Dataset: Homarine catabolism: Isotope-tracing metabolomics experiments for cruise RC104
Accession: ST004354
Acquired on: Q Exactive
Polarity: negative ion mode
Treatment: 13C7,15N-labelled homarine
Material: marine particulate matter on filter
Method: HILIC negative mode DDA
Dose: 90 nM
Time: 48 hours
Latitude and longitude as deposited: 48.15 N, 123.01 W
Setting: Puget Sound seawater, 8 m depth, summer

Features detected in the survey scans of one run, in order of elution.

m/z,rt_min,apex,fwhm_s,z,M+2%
83.0318,23.78,8.2e4,25,-,-
95.0601,23.78,7.8e4,28,-,-
90.0183,23.78,7.5e4,15,-,-
244.0836,23.78,7.4e4,14,-,-
204.0884,23.78,7.3e4,21,-,-
63.9994,23.78,6.3e4,16,-,-
126.0661,23.78,5.8e4,16,-,-
174.0412,23.78,5.7e4,13,-,-
98.0427,23.78,5.6e4,6,-,-
621.7942,23.78,5.3e4,14,-,-
197.0673,23.78,4.9e4,19,-,-
288.9197,23.78,4.8e4,11,-,-
212.0936,23.79,9.5e4,33,-,-
228.0885,23.79,8.9e4,17,-,-
205.1592,23.79,7.1e4,18,-,-
204.0520,23.79,5.5e4,16,-,-
200.9566,23.79,5.4e4,23,-,-
61.0025,23.79,4.9e4,15,-,-
174.0776,23.79,4.9e4,15,-,-
61.0035,23.79,4.5e4,21,-,-
211.2790,23.79,4.4e4,28,-,-
158.0462,23.81,8.1e4,14,-,-
198.0513,23.81,6.9e4,13,-,-
84.0441,23.81,6.4e4,20,-,-
288.8867,23.83,7.7e4,14,-,-
198.0778,23.83,6.6e4,17,-,-
161.0823,23.83,6.4e4,26,-,-
61.0135,23.83,5.3e4,8,-,-
103.0288,23.83,4.9e4,26,-,-
216.0885,23.85,1.2e5,53,-,-
142.0399,23.85,8.6e4,38,-,-
133.0589,23.85,7.4e4,30,-,-
122.0428,23.87,1.0e5,17,-,-
185.0460,23.87,1.0e5,39,-,-
108.0442,23.87,9.5e4,21,-,-
191.0931,23.87,7.5e4,23,-,-
184.0620,23.87,6.4e4,37,-,-
93.0193,23.87,6.1e4,18,-,-
251.9189,23.87,6.1e4,14,-,-
164.0649,23.87,5.9e4,19,-,-
80.0129,23.87,5.6e4,8,-,-
157.1223,23.87,5.5e4,22,-,-
227.9473,23.87,5.5e4,12,-,-
131.0447,23.87,4.7e4,12,-,-
157.0245,23.87,4.3e4,10,-,-
196.9349,23.89,1.1e5,39,-,-
120.9711,23.89,9.8e4,26,-,-
434.8431,23.91,1.2e5,50,-,-
390.8700,23.91,4.4e4,10,-,-
172.0507,23.93,1.2e5,45,-,-
87.0438,23.93,8.5e4,21,-,-
115.0387,23.93,7.9e4,10,-,-
165.0489,23.93,6.1e4,10,-,-
178.0726,23.95,8.2e4,19,-,-
215.0568,23.95,8.0e4,20,-,-
208.0721,23.95,6.8e4,8,-,-
87.0268,23.95,5.2e4,14,-,-
206.0677,23.96,9.8e4,27,-,-
419.8666,23.96,8.8e4,22,-,-
151.0138,23.96,8.8e4,28,-,-
284.4068,23.96,8.5e4,18,-,-
146.0461,23.96,7.2e4,10,-,-
163.0251,23.98,1.1e5,8,-,-
108.0384,23.98,1.0e5,19,-,-
93.0445,23.98,9.7e4,38,-,-
158.9554,23.98,9.0e4,31,-,-
106.0157,23.98,8.7e4,3,-,-
124.0028,23.98,7.9e4,23,-,-
153.0489,23.98,6.8e4,8,-,-
219.0518,23.98,6.8e4,15,-,-
229.0726,23.98,5.3e4,16,-,-
61.0085,23.98,4.8e4,18,-,-
176.0569,23.99,1.2e5,52,-,-
188.0457,23.99,9.4e4,29,-,-
96.0442,23.99,8.9e4,33,-,-
223.0832,23.99,8.6e4,11,-,-
189.9575,23.99,8.4e4,14,-,-
115.0289,23.99,8.1e4,36,-,-
112.0265,23.99,7.7e4,25,-,-
337.8873,23.99,6.9e4,16,-,-
152.0820,23.99,6.0e4,8,-,-
61.0363,24.00,9.5e4,20,-,-
180.9253,24.00,7.9e4,23,-,-
353.8949,24.00,6.5e4,17,-,-
560.3156,24.02,1.0e5,9,-,-
258.9090,24.02,8.5e4,24,-,-
132.0296,24.02,6.9e4,25,-,-
174.0777,24.04,7.6e4,8,-,-
198.0513,24.04,7.5e4,16,-,-
284.9050,24.04,7.2e4,10,-,-
164.0649,24.04,7.1e4,5,-,-
549.8166,24.04,6.5e4,7,-,-
146.0713,24.05,1.2e5,39,-,-
484.8378,24.05,1.1e5,28,-,-
96.0271,24.05,1.1e5,24,-,-
197.0673,24.05,9.4e4,19,-,-
173.0823,24.05,8.3e4,12,-,-
174.0298,24.05,7.6e4,20,-,-
125.0708,24.07,1.0e5,32,-,-
77.0132,24.07,9.4e4,26,-,-
80.0128,24.07,9.1e4,17,-,-
92.0492,24.07,8.2e4,17,-,-
685.7888,24.07,7.4e4,8,-,-
196.0356,24.07,7.1e4,6,-,-
251.4208,24.07,6.3e4,28,-,-
212.0939,24.09,1.2e5,9,-,-
208.0722,24.09,1.2e5,6,-,-
89.0231,24.09,1.1e5,19,-,-
195.0516,24.09,1.1e5,16,-,-
91.0208,24.09,1.1e5,43,-,-
171.0402,24.09,1.1e5,14,-,-
160.0619,24.09,1.1e5,37,-,-
200.0570,24.09,1.0e5,41,-,-
75.0187,24.09,1.0e5,16,-,-
122.0429,24.09,9.6e4,24,-,-
84.0208,24.09,9.2e4,6,-,-
503.8237,24.09,8.1e4,11,-,-
271.9140,24.09,7.5e4,8,-,-
184.0066,24.09,7.2e4,5,-,-
168.9721,24.09,6.7e4,9,-,-
184.0720,24.10,1.1e5,13,-,-
114.0297,24.10,1.1e5,17,-,-
219.0882,24.10,9.9e4,43,-,-
107.0367,24.10,9.3e4,6,-,-
164.0568,24.10,6.9e4,15,-,-
160.9534,24.10,5.9e4,8,-,-
61.1153,24.12,1.2e5,9,-,-
146.9786,24.12,1.0e5,14,-,-
164.9771,24.12,8.5e4,22,-,-
129.0545,24.12,6.7e4,9,-,-
142.0400,24.14,9.5e4,9,-,-
147.0189,24.14,7.1e4,17,-,-
135.0382,24.15,1.1e5,41,-,-
696.7713,24.15,1.1e5,14,-,-
82.0160,24.15,9.3e4,17,-,-
390.8696,24.15,8.1e4,9,-,-
186.0777,24.17,1.1e5,28,-,-
169.0609,24.17,1.1e5,46,-,-
458.8582,24.17,1.0e5,36,-,-
220.0835,24.17,9.7e4,17,-,-
131.0448,24.17,8.6e4,7,-,-
158.0462,24.17,8.1e4,11,-,-
100.9909,24.17,8.1e4,6,-,-
133.0590,24.17,7.8e4,7,-,-
311.9061,24.17,6.8e4,5,-,-
206.0677,24.18,1.1e5,9,-,-
144.0291,24.18,9.9e4,27,-,-
463.3499,24.18,9.6e4,30,-,-
174.0299,24.18,8.4e4,13,-,-
95.0601,24.18,7.6e4,9,-,-
151.0252,24.20,1.1e5,11,-,-
96.0442,24.20,1.1e5,14,-,-
153.0408,24.20,1.1e5,25,-,-
206.0565,24.20,9.4e4,18,-,-
99.0075,24.20,8.8e4,12,-,-
157.0245,24.20,8.5e4,11,-,-
789.4036,24.20,8.1e4,9,-,-
204.0884,24.20,7.2e4,7,-,-
162.9211,24.20,7.1e4,11,-,-
189.9577,24.20,7.0e4,12,-,-
171.0402,24.20,6.5e4,5,-,-
484.8376,24.21,9.6e4,4,-,-
85.0282,24.23,1.1e5,20,-,-
223.0832,24.23,8.3e4,14,-,-
258.9090,24.23,8.1e4,7,-,-
188.9554,24.23,7.2e4,6,-,-
135.0665,24.24,1.2e5,41,-,-
66.0166,24.24,1.1e5,21,-,-
100.9780,24.24,9.6e4,11,-,-
231.9422,24.24,9.5e4,9,-,-
163.4977,24.25,1.2e5,11,-,-
214.0730,24.25,8.5e4,43,-,-
117.0181,24.27,1.2e5,54,-,-
864.7171,24.27,1.1e5,6,-,-
124.0028,24.27,9.8e4,5,-,-
411.8836,24.27,8.7e4,11,-,-
590.8016,24.29,7.4e4,9,-,-
141.0004,24.31,1.0e5,74,-,-
767.4119,24.33,1.1e5,12,-,-
746.7514,24.33,1.0e5,10,-,-
203.9860,24.33,9.7e4,14,-,-
363.8861,24.33,9.1e4,7,-,-
96.9685,24.33,7.4e4,11,-,-
130.0134,24.34,1.2e5,29,-,-
410.8658,24.34,1.1e5,6,-,-
454.3516,24.34,1.0e5,15,-,-
96.0271,24.34,1.0e5,11,-,-
548.8287,24.34,9.0e4,17,-,-
144.0292,24.36,1.1e5,10,-,-
780.7595,24.36,1.0e5,5,-,-
143.9904,24.36,8.6e4,8,-,-
158.9554,24.37,9.8e4,13,-,-
61.0089,24.37,9.7e4,7,-,-
134.9719,24.37,8.9e4,30,-,-
587.7967,24.37,8.7e4,7,-,-
169.9675,24.37,8.2e4,12,-,-
151.0138,24.38,1.2e5,9,-,-
119.0351,24.38,9.9e4,10,-,-
138.0378,24.38,9.0e4,17,-,-
349.3896,24.40,1.1e5,7,-,-
